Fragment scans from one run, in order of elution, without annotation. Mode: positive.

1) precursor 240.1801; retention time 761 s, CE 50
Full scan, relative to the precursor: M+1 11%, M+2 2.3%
[66.3122,67.3]
[67.4368,76.6]
[88.8261,74.7]
[102.0094,77.0]
[104.6097,92.5]
[112.6284,85.6]
[162.6813,71.5]
[205.4373,100.0]

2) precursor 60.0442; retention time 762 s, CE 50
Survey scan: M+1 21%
[42.0338,2.2]
[43.0178,39.3]
[60.0443,100.0]

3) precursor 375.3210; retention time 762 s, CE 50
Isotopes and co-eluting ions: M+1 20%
[55.9554,91.0]
[63.1308,100.0]
[69.2123,89.8]
[107.3671,81.8]
[154.7603,94.3]
[160.0153,96.7]
[363.8451,93.5]

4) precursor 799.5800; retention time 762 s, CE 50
[84.0806,58.3]
[110.0715,100.0]
[120.0811,41.6]
[190.8737,30.2]
[510.7222,34.7]

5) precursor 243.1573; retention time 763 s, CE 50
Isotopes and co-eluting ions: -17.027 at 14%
[70.0650,57.7]
[84.0443,100.0]

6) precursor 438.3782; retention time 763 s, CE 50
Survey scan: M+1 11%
[51.3567,87.9]
[54.4409,83.2]
[59.1970,100.0]
[85.9916,93.1]
[109.5641,96.8]
[128.6991,88.4]

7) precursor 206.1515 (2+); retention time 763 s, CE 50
[58.0651,34.0]
[84.0807,27.6]
[158.7495,18.0]
[184.1590,17.3]
[206.1519,100.0]
[228.4322,22.1]
[241.1545,21.9]

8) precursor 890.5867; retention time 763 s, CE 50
[584.2433,81.1]
[806.4551,100.0]

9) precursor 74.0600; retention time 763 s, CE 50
[46.0651,100.0]
[74.0604,6.7]

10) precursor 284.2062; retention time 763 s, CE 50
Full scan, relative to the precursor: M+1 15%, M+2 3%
[62.0791,90.4]
[64.3767,87.0]
[79.9395,86.4]
[228.4240,100.0]

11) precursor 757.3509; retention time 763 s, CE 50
[84.0807,54.4]
[86.0963,56.9]
[96.0095,35.1]
[110.0714,100.0]
[120.0805,53.3]
[129.1026,53.4]
[198.9423,31.2]
[339.9524,30.7]
[387.7812,38.4]
[436.0836,35.6]

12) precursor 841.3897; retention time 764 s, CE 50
[767.4340,100.0]
[833.6816,96.3]

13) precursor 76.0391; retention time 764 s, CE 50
[57.3416,96.3]
[76.0389,100.0]

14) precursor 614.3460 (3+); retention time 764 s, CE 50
[228.4168,86.3]
[668.8992,100.0]
[993.3190,82.6]

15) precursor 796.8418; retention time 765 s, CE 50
[880.0175,100.0]
[1481.9696,90.5]
[1850.1626,97.4]

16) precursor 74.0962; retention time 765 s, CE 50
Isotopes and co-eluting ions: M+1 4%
[46.0651,11.3]
[74.0964,100.0]

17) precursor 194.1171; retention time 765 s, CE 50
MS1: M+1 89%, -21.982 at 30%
[58.0651,29.8]
[107.0491,16.0]
[135.0440,100.0]
[194.1177,49.2]

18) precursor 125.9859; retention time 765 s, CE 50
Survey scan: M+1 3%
[55.0277,21.1]
[84.9595,31.2]
[95.0830,20.6]
[108.0443,100.0]

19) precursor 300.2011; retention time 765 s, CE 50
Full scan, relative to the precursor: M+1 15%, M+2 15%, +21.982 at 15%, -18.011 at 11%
[52.6480,100.0]
[69.3897,83.9]
[84.9467,82.2]

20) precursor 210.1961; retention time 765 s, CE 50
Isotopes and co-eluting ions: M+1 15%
[109.9775,85.4]
[129.1066,92.0]
[192.1016,100.0]

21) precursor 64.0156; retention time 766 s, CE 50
[51.9732,100.0]
[59.9081,91.3]

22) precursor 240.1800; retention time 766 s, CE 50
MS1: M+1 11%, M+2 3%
[51.0502,79.1]
[171.8832,85.9]
[172.0713,100.0]
[187.8545,74.7]

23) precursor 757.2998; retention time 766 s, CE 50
[84.0807,69.0]
[86.0964,43.5]
[110.0715,100.0]
[126.8798,32.8]
[129.1017,47.0]
[271.3261,31.4]
[285.7285,43.0]

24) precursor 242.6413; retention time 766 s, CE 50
[68.6410,68.7]
[69.9180,83.8]
[84.0442,77.5]
[84.0811,100.0]
[98.4943,70.7]
[118.6689,71.7]
[136.7012,85.0]
[162.6090,93.8]

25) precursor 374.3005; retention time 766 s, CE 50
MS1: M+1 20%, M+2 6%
[58.8528,89.3]
[95.3475,78.9]
[110.7957,100.0]
[155.1783,69.2]
[340.9766,68.8]

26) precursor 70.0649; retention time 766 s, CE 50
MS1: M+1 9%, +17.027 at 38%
[63.9843,16.7]
[70.0652,100.0]

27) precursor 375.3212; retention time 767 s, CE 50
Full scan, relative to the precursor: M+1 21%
[52.8163,99.8]
[68.9423,89.1]
[94.9787,86.4]
[119.6615,100.0]
[154.7621,97.5]

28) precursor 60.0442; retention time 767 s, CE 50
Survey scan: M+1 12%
[42.0338,2.9]
[43.0178,35.5]
[60.0443,100.0]

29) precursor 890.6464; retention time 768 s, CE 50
[524.2626,69.0]
[637.3475,77.0]
[767.4506,100.0]
[768.4410,82.6]

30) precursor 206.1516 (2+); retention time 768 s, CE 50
[58.0651,23.5]
[70.0652,27.8]
[77.9794,15.7]
[79.2853,16.8]
[84.0807,32.0]
[130.9177,17.2]
[197.1752,14.6]
[199.4848,14.4]
[206.1524,100.0]
[252.0496,15.5]
[343.0040,14.4]
[353.8686,15.6]

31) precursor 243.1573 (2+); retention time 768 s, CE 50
[58.0652,36.5]
[60.7217,27.0]
[70.0650,55.3]
[81.7533,25.2]
[84.0444,100.0]
[84.0805,60.4]
[84.2518,22.9]
[94.6455,25.6]
[130.0506,32.8]
[211.6400,28.7]
[220.6478,29.9]
[236.7267,28.5]
[339.2351,28.8]

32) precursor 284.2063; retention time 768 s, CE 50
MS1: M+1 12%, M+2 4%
[71.2626,85.0]
[78.1648,83.3]
[92.4974,85.1]
[149.4220,80.6]
[248.1504,100.0]

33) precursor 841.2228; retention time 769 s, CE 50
[767.4374,100.0]

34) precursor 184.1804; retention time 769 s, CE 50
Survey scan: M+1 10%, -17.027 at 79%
[72.0808,100.0]
[86.0971,51.4]
[113.1075,54.2]
[125.0011,49.4]
[184.1843,52.4]

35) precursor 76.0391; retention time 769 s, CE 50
[46.7475,98.5]
[47.6434,90.6]
[58.9297,100.0]
[76.0397,92.5]

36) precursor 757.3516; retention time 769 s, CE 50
[496.9183,100.0]

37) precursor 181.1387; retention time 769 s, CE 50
[44.4109,29.9]
[47.5377,28.1]
[49.4869,27.6]
[64.2787,27.6]
[74.0786,100.0]
[83.0309,29.4]

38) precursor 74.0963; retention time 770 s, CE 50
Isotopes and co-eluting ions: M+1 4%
[46.0651,10.8]
[74.0964,100.0]

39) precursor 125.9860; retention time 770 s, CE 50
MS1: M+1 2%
[84.9599,22.3]
[108.0444,100.0]
[115.9098,15.0]
[120.1552,15.3]

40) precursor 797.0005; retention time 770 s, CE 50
[470.2743,100.0]

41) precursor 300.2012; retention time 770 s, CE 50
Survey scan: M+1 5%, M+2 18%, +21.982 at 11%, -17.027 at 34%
[57.0316,92.8]
[64.9522,99.3]
[99.9860,89.0]
[104.0082,92.8]
[254.9080,100.0]

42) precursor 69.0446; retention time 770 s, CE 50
[49.6973,13.2]
[54.6816,15.8]
[57.2204,12.4]
[69.0447,100.0]

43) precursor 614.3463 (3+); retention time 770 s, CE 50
[263.6554,85.7]
[276.4937,75.4]
[374.6912,90.6]
[396.5983,100.0]

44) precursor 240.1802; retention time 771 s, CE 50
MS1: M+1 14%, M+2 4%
[62.0505,94.2]
[92.1759,100.0]

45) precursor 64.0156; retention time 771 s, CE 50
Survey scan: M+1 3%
[43.4725,100.0]
[46.5696,98.1]
[61.9290,90.0]

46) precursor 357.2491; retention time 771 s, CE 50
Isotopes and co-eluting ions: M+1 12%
[70.0655,100.0]
[357.2474,79.2]

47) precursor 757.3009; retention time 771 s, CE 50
[976.7399,99.4]
[1100.1770,96.3]
[1125.9404,100.0]

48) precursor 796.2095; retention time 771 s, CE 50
[110.0713,100.0]
[297.6555,56.2]
[310.4924,48.8]

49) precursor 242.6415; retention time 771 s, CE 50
[84.0809,100.0]
[95.0256,63.5]
[112.6492,70.3]
[177.6875,61.0]
[189.7600,62.6]

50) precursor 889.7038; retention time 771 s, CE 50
[96.8927,26.4]
[110.0713,100.0]
[120.8872,26.4]
[293.1981,32.4]

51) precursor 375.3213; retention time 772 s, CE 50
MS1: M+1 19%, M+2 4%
[60.6534,98.4]
[69.7842,100.0]
[74.7102,87.6]

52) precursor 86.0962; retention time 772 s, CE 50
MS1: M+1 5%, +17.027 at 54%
[67.7776,17.7]
[86.0963,100.0]

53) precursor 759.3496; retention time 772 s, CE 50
[84.0806,83.0]
[99.9783,54.6]
[110.0714,100.0]
[120.0813,54.2]
[265.9924,53.4]
[434.0840,59.8]
[482.0906,57.7]

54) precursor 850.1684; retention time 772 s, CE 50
[108.6839,62.2]
[110.0715,100.0]
[120.0811,61.1]
[133.4272,66.5]
[162.7389,67.1]

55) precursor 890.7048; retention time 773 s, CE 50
[473.6857,86.2]
[477.2408,100.0]
[527.5292,87.0]

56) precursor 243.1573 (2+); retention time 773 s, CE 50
[79.1208,69.4]
[84.0448,100.0]
[84.0807,95.1]
[228.1712,84.6]
[305.3482,78.0]
[315.8194,65.8]

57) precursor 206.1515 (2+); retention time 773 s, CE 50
[58.0651,52.2]
[70.0654,41.1]
[81.3386,30.8]
[84.0807,48.7]
[85.9921,31.2]
[95.3086,30.9]
[96.2411,35.0]
[200.9710,31.0]
[206.1524,100.0]

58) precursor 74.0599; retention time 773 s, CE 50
[46.0650,100.0]
[74.0603,7.1]

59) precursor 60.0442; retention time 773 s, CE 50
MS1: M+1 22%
[42.0337,2.6]
[43.0178,35.8]
[60.0443,100.0]

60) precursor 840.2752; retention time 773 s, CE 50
[110.0709,100.0]
[173.2074,72.0]
[427.2418,78.8]

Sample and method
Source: Homo sapiens (uninfected)
Acquired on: Thermo Orbitrap Exploris 240
Health: uninfected
Material: red blood cells
Treatment: vehicle (DMSO)
Time: 12 h
Sample: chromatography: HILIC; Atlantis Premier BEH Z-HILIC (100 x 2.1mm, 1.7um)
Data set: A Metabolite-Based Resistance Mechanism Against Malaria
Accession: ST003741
